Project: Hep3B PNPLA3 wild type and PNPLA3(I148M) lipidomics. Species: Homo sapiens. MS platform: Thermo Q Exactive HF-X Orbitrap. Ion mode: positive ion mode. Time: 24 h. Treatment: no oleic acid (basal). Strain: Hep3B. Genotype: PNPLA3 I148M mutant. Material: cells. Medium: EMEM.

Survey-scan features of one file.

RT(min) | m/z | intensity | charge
14.03 | 729.661 | 2.2e6 | 1
14.03 | 665.598 | 1.8e6 | -
14.03 | 1028.917 | 1.2e6 | 1
14.03 | 1006.860 | 1.0e6 | 1
14.03 | 668.617 | 1.0e6 | -
14.03 | 683.657 | 7.6e5 | -
14.04 | 271.151 | 8.4e5 | -
14.04 | 725.687 | 7.0e5 | 1
14.04 | 759.674 | 4.9e5 | -
14.05 | 1011.905 | 1.1e6 | 1
14.05 | 290.269 | 4.9e5 | -
14.07 | 274.274 | 2.3e6 | -
14.07 | 1027.912 | 1.3e6 | -
14.10 | 658.624 | 7.9e5 | 1
14.12 | 818.566 | 2.8e6 | 1
14.12 | 686.574 | 2.1e6 | 1
14.12 | 691.527 | 2.0e6 | 1
14.12 | 655.566 | 1.9e6 | 1
14.12 | 707.496 | 1.2e6 | 1
14.12 | 641.597 | 1.1e6 | 1
14.12 | 732.590 | 8.2e5 | -
14.12 | 728.559 | 6.1e5 | 1
14.12 | 840.547 | 5.0e5 | 1
14.13 | 772.621 | 2.0e6 | 1
14.13 | 768.588 | 1.2e6 | 1
14.13 | 719.650 | 5.8e5 | -
14.13 | 717.613 | 5.7e5 | -
14.13 | 338.341 | 5.5e5 | -
14.15 | 846.600 | 2.2e6 | 1
14.15 | 633.581 | 6.4e5 | 1
14.15 | 369.351 | 5.6e5 | -
14.16 | 712.587 | 1.5e6 | 1
14.16 | 717.542 | 1.2e6 | -
14.16 | 1566.147 | 7.7e5 | 1
14.16 | 733.516 | 7.1e5 | 1
14.18 | 792.551 | 3.5e6 | 1
14.18 | 629.550 | 3.1e6 | 1
14.18 | 1353.862 | 1.6e6 | 1
14.18 | 1540.132 | 8.3e5 | 1
14.18 | 814.532 | 6.0e5 | 1
14.19 | 866.201 | 6.7e5 | 1
14.19 | 1370.888 | 6.6e5 | 1
14.21 | 1120.771 | 1.2e6 | 1
14.22 | 512.416 | 9.7e5 | -
14.24 | 826.631 | 3.9e6 | 1
14.24 | 614.548 | 2.8e6 | 1
14.24 | 888.646 | 1.4e6 | 1
14.24 | 758.605 | 7.1e5 | -
14.24 | 636.603 | 6.3e5 | -
14.25 | 592.566 | 3.0e6 | 1
14.25 | 797.625 | 2.6e6 | 1
14.25 | 707.605 | 1.6e6 | -
14.25 | 681.484 | 1.5e6 | 1
14.25 | 1152.800 | 5.1e5 | -
14.27 | 574.555 | 2.7e6 | 1
14.27 | 665.512 | 2.4e6 | 1
14.27 | 660.556 | 2.1e6 | 1
14.28 | 807.635 | 1.8e6 | 1
14.28 | 848.614 | 1.2e6 | 1
14.28 | 852.647 | 8.6e5 | 1
14.28 | 577.480 | 7.0e5 | -
14.30 | 796.621 | 5.5e6 | -
14.30 | 641.511 | 5.2e6 | 1
14.30 | 890.663 | 3.2e6 | 1
14.30 | 657.485 | 1.8e6 | -
14.30 | 1398.149 | 1.6e6 | 1
14.30 | 313.273 | 9.0e5 | -
14.30 | 1229.063 | 8.7e5 | 1
14.30 | 609.533 | 7.8e5 | -
14.30 | 619.529 | 7.1e5 | -
14.30 | 341.305 | 5.3e5 | -
14.31 | 820.584 | 6.7e6 | 1
14.31 | 605.584 | 4.7e6 | 1
14.31 | 636.556 | 4.2e6 | 1
14.31 | 862.631 | 3.7e6 | 1
14.31 | 626.514 | 3.1e6 | 1
14.31 | 570.547 | 2.2e6 | 1
14.31 | 1198.089 | 2.1e6 | 1
14.31 | 667.527 | 2.0e6 | 1
14.31 | 844.580 | 1.8e6 | 1
14.31 | 299.258 | 1.7e6 | 1
14.31 | 346.333 | 1.4e6 | 1
14.31 | 681.581 | 1.1e6 | 1
14.31 | 363.289 | 9.2e5 | -
14.31 | 1165.031 | 6.0e5 | -
14.31 | 1255.074 | 5.4e5 | -
14.33 | 781.619 | 4.9e6 | 1
14.33 | 662.572 | 2.7e6 | 1
14.33 | 886.628 | 1.6e6 | 1
14.33 | 1372.132 | 1.1e6 | 1
14.33 | 1610.207 | 8.7e5 | 1
14.33 | 571.461 | 8.5e5 | -
14.33 | 683.500 | 8.2e5 | -
14.34 | 756.635 | 2.4e6 | 1
14.34 | 800.555 | 1.7e6 | 1
14.34 | 768.795 | 9.9e5 | -
14.34 | 579.534 | 9.8e5 | 1
14.34 | 938.676 | 9.0e5 | 1
14.34 | 756.480 | 8.6e5 | -
14.34 | 778.615 | 8.2e5 | -
14.34 | 807.874 | 7.2e5 | -
14.34 | 742.535 | 6.7e5 | -
14.34 | 892.667 | 6.2e5 | -
14.36 | 762.682 | 1.9e6 | -
14.36 | 814.720 | 1.4e6 | -
14.36 | 738.623 | 8.7e5 | -
14.36 | 858.669 | 8.5e5 | -
14.36 | 806.637 | 7.3e5 | -
14.36 | 1586.205 | 7.0e5 | -
14.36 | 788.200 | 6.8e5 | -
14.37 | 852.586 | 1.5e6 | 1
14.37 | 598.540 | 1.2e6 | 1
14.37 | 1584.189 | 9.1e5 | -
14.37 | 603.496 | 8.9e5 | -
14.37 | 1365.086 | 7.4e5 | -
14.37 | 734.604 | 5.4e5 | -
14.39 | 794.567 | 1.6e6 | 1
14.39 | 1391.104 | 9.1e5 | 1
14.39 | 527.435 | 7.1e5 | -
14.39 | 1524.190 | 5.1e5 | -
14.40 | 631.565 | 2.5e6 | 1
14.40 | 1550.209 | 2.3e6 | 1
14.40 | 214.485 | 1.6e6 | -
14.40 | 1417.116 | 7.4e5 | -
14.42 | 833.651 | 4.2e6 | 1
14.42 | 1603.242 | 1.7e6 | 1
14.42 | 624.555 | 7.6e5 | -
14.42 | 1094.753 | 6.2e5 | 1
14.43 | 1560.192 | 3.2e6 | 1
14.43 | 788.548 | 2.9e6 | 1
14.43 | 1518.144 | 1.5e6 | 1
14.43 | 764.565 | 6.4e5 | -
14.45 | 821.471 | 7.2e5 | -
14.46 | 1602.238 | 2.2e6 | -
14.46 | 214.488 | 1.7e6 | -
14.46 | 1514.111 | 1.0e6 | 1
14.46 | 1530.145 | 9.5e5 | -
14.46 | 788.480 | 8.1e5 | -
14.46 | 748.535 | 7.0e5 | -
14.46 | 1583.175 | 5.5e5 | -
14.48 | 788.529 | 4.1e6 | 1
14.48 | 782.177 | 3.2e6 | -
14.48 | 1508.161 | 2.5e6 | 1
14.48 | 1562.199 | 1.7e6 | 1
14.48 | 783.170 | 1.6e6 | -
14.48 | 740.639 | 1.4e6 | -
14.48 | 796.148 | 1.3e6 | -
14.48 | 808.665 | 1.2e6 | -
14.49 | 844.607 | 3.3e6 | -
14.49 | 795.133 | 2.8e6 | -
14.49 | 1556.157 | 1.9e6 | 1
14.49 | 752.570 | 1.6e6 | -
14.49 | 830.522 | 7.8e5 | -
14.49 | 659.598 | 6.2e5 | -
14.49 | 784.521 | 5.6e5 | -
14.50 | 1576.226 | 4.3e6 | 1
14.50 | 789.729 | 1.2e6 | -
14.50 | 789.018 | 9.5e5 | -
14.50 | 791.666 | 7.7e5 | -
14.50 | 208.039 | 5.2e5 | -
14.52 | 1337.866 | 5.0e6 | 1
14.52 | 1359.847 | 2.6e6 | 1
14.52 | 214.484 | 1.5e6 | -
14.52 | 1569.163 | 7.0e5 | -
14.52 | 302.791 | 6.7e5 | -
14.54 | 1354.893 | 3.3e6 | 1
14.54 | 778.576 | 2.7e6 | 1
14.54 | 845.610 | 2.2e6 | -
14.55 | 827.575 | 2.3e6 | -
14.55 | 788.214 | 9.8e5 | 1
14.55 | 807.592 | 5.2e5 | 2
14.56 | 788.801 | 8.2e5 | -
14.56 | 756.551 | 5.0e5 | -
14.58 | 811.100 | 1.2e6 | -
14.58 | 859.250 | 9.0e5 | -
14.58 | 806.638 | 5.9e5 | -
14.58 | 689.523 | 5.0e5 | -
14.59 | 826.572 | 4.3e6 | -
14.59 | 832.654 | 2.8e6 | -
14.59 | 892.606 | 1.6e6 | 1
14.59 | 878.586 | 1.4e6 | 1
14.59 | 848.616 | 1.3e6 | 1
14.59 | 644.494 | 1.2e6 | -
14.59 | 872.567 | 8.3e5 | -
14.59 | 1172.763 | 7.5e5 | -
14.59 | 1205.404 | 5.7e5 | -
14.59 | 766.613 | 5.5e5 | -
14.61 | 800.108 | 1.2e6 | -
14.61 | 946.571 | 1.2e6 | 1
14.61 | 828.575 | 1.0e6 | -
14.61 | 1598.204 | 8.2e5 | -
14.61 | 567.573 | 6.7e5 | -
14.61 | 846.611 | 6.2e5 | -
14.62 | 860.251 | 7.4e5 | -
14.62 | 780.552 | 5.7e5 | -
14.62 | 644.597 | 5.4e5 | -
14.65 | 565.566 | 7.0e6 | 1
14.65 | 633.581 | 7.2e5 | 1
14.65 | 588.552 | 6.0e5 | -
14.65 | 736.576 | 5.7e5 | -
